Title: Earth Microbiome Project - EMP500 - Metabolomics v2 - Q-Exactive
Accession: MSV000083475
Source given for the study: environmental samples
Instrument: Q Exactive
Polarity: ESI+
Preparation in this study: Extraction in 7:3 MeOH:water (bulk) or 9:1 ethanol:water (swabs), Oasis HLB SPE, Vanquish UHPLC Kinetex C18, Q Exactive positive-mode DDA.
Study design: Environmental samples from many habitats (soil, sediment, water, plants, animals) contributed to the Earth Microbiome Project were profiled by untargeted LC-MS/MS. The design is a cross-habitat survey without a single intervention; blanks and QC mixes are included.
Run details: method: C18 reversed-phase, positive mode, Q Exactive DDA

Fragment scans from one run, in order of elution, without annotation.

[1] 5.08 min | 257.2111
{"peaks": [[57.0339, 126], [57.0703, 473], [67.0546, 109], [69.0703, 65], [71.0858, 288], [81.0700, 166], [83.0856, 112], [85.1011, 200], [95.0854, 315], [97.1012, 74], [109.1010, 304], [119.0853, 49], [123.1167, 63], [133.1011, 74], [135.1167, 53], [147.1163, 110], [161.1323, 101], [175.1479, 56], [183.1749, 74], [237.1503, 49], [246.1553, 51], [257.2088, 999]]}

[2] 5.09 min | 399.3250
{"peaks": [[81.0699, 207], [93.0699, 97], [95.0856, 206], [105.0698, 133], [107.0855, 195], [109.1012, 296], [119.0854, 146], [121.1013, 121], [133.1006, 119], [135.1167, 115], [145.1013, 280], [147.1167, 172], [159.1168, 245], [161.1322, 146], [173.1324, 100], [199.1473, 111], [213.1636, 140], [227.1793, 122], [253.1946, 123], [255.2111, 134], [363.3050, 105], [381.3152, 999]]}

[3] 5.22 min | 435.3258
{"peaks": [[69.0701, 202], [81.0700, 284], [95.0854, 424], [107.0855, 266], [109.1011, 313], [119.0854, 503], [133.1012, 503], [145.1013, 511], [159.1168, 999], [173.1320, 305], [175.1483, 234], [185.1330, 398], [187.1481, 751], [189.1632, 225], [197.1323, 228], [199.1486, 308], [201.1640, 391], [211.1482, 225], [213.1636, 270], [239.1787, 311], [241.1954, 257], [435.3201, 960]]}

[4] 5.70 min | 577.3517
{"peaks": [[109.1012, 51], [160.8142, 59], [277.0894, 174], [277.2154, 129], [308.0103, 63], [485.3096, 112], [513.3550, 388], [577.3534, 999]]}

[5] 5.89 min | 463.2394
{"peaks": [[69.0700, 32], [71.0856, 33], [74.8806, 27], [95.0853, 48], [95.9065, 27], [109.1007, 38], [120.9662, 165], [121.1550, 26], [123.1162, 31], [153.0402, 164], [176.9922, 720], [195.0026, 271], [251.0292, 564], [279.2325, 30], [299.2566, 55], [300.2616, 286], [371.1965, 240], [389.2008, 45], [402.2090, 191], [419.2137, 87], [420.2202, 812], [463.2422, 999]]}

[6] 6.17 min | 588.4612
{"peaks": [[67.0545, 45], [140.0676, 58], [294.2431, 415], [474.3569, 503], [588.4614, 999]]}

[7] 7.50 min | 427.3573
{"peaks": [[69.0702, 275], [81.0700, 235], [83.0856, 241], [95.0856, 463], [97.1010, 202], [107.0854, 294], [109.1011, 400], [111.0803, 161], [119.0854, 271], [121.1010, 203], [123.1168, 267], [133.1010, 239], [135.1168, 144], [147.1166, 236], [149.1323, 181], [159.1168, 178], [161.1322, 149], [171.1164, 117], [199.1475, 135], [391.3355, 168], [409.3471, 999], [427.3600, 575]]}

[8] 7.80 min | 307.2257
{"peaks": [[67.0546, 95], [69.0702, 53], [71.0858, 73], [81.0700, 137], [83.0859, 61], [95.0490, 94], [95.0854, 146], [97.0651, 55], [107.0851, 91], [109.1014, 65], [113.9001, 52], [115.1573, 56], [135.0807, 68], [135.1165, 65], [149.0959, 69], [151.1120, 129], [163.1116, 68], [177.1267, 73], [275.2010, 180], [307.2247, 999]]}

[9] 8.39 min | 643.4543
{"peaks": [[67.9675, 42], [78.8866, 46], [83.0320, 45], [91.8878, 49], [176.1273, 54], [317.2084, 999], [349.2343, 458], [546.1436, 62], [593.4630, 67], [643.4523, 407]]}

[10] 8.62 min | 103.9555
{"peaks": [[58.0656, 118], [60.0812, 31], [62.9295, 999]]}

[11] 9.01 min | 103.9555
{"peaks": [[58.0655, 74], [60.0812, 34], [62.9294, 999]]}

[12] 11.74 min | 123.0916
{"peaks": [[67.0546, 9], [83.0604, 29], [123.0915, 999]]}

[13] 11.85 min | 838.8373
{"peaks": [[56.9975, 39], [90.9767, 277], [158.9639, 377], [226.9513, 999], [231.0799, 60], [327.2517, 54], [334.8224, 58], [362.9256, 174], [430.9124, 71], [452.7204, 53], [475.9635, 50]]}

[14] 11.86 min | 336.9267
{"peaks": [[64.9778, 999], [90.9769, 22], [200.9520, 152]]}

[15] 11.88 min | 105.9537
{"peaks": [[60.9869, 28], [64.9276, 999], [78.9971, 64], [97.0076, 410], [99.0034, 34]]}

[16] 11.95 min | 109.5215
{"peaks": [[67.9352, 67], [72.9374, 58], [77.9989, 161], [86.0065, 58], [87.0041, 999], [90.9477, 44], [96.0093, 52]]}

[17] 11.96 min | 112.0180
{"peaks": [[70.9421, 999], [71.9405, 61], [88.0043, 114], [88.9524, 566], [89.0020, 989], [97.0096, 50], [98.0073, 523], [106.9629, 138], [107.0126, 25]]}

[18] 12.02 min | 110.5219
{"peaks": [[72.9373, 70], [77.9989, 148], [87.0041, 999], [88.0042, 108], [90.9476, 45], [96.0093, 61], [97.0095, 38]]}

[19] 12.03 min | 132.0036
{"peaks": [[62.9295, 472], [72.9374, 999], [73.0287, 57], [88.0043, 512], [89.0020, 202], [90.9033, 550], [90.9477, 592], [97.0093, 312], [98.0072, 124], [99.0033, 488], [100.0242, 32], [103.9557, 40], [104.0086, 30], [108.9139, 67], [108.9583, 161], [113.9637, 644], [115.9641, 98], [116.9722, 27], [117.9595, 38], [121.9662, 423], [122.0192, 990], [126.9246, 30]]}

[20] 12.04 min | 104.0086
{"peaks": [[60.9869, 64], [62.9294, 377], [78.9972, 161], [97.0076, 999], [99.0032, 60]]}

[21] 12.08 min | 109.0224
{"peaks": [[51.9405, 25], [67.9352, 999], [68.9354, 25], [68.9430, 51], [72.9374, 65], [77.0013, 27], [77.9990, 28], [85.9455, 52], [86.0065, 269], [87.0041, 311], [90.9477, 50], [95.0117, 31], [96.0093, 38], [103.9559, 36]]}

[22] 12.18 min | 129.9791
{"peaks": [[70.9421, 73], [71.9297, 40], [77.9989, 84], [78.9973, 39], [86.0061, 38], [87.0041, 999], [88.9525, 145], [96.0093, 103], [97.0076, 302], [106.9634, 43], [107.9501, 43], [111.9685, 59], [113.9636, 285], [120.0235, 75], [125.9608, 62], [129.9787, 31]]}

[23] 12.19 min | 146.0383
{"peaks": [[55.9348, 48], [62.9295, 97], [64.9276, 92], [78.9970, 37], [86.0962, 29], [90.9479, 40], [96.0009, 31], [97.0079, 154], [102.9892, 73], [104.9076, 35], [105.9538, 47], [118.9673, 171], [121.9662, 193], [122.0191, 999], [122.9630, 62], [122.9702, 95], [123.0229, 683], [123.9644, 501], [124.0149, 308], [142.0246, 53]]}

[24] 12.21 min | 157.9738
{"peaks": [[78.9972, 69], [97.0075, 436], [106.9919, 407], [112.1124, 22], [116.9613, 21], [125.0024, 999], [134.9719, 26], [148.0181, 23]]}

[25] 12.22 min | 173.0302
{"peaks": [[90.9030, 49], [99.0032, 119], [113.9639, 34], [122.0191, 618], [128.1432, 31], [131.9305, 42], [131.9739, 47], [132.0034, 165], [149.9401, 173], [150.0141, 999]]}
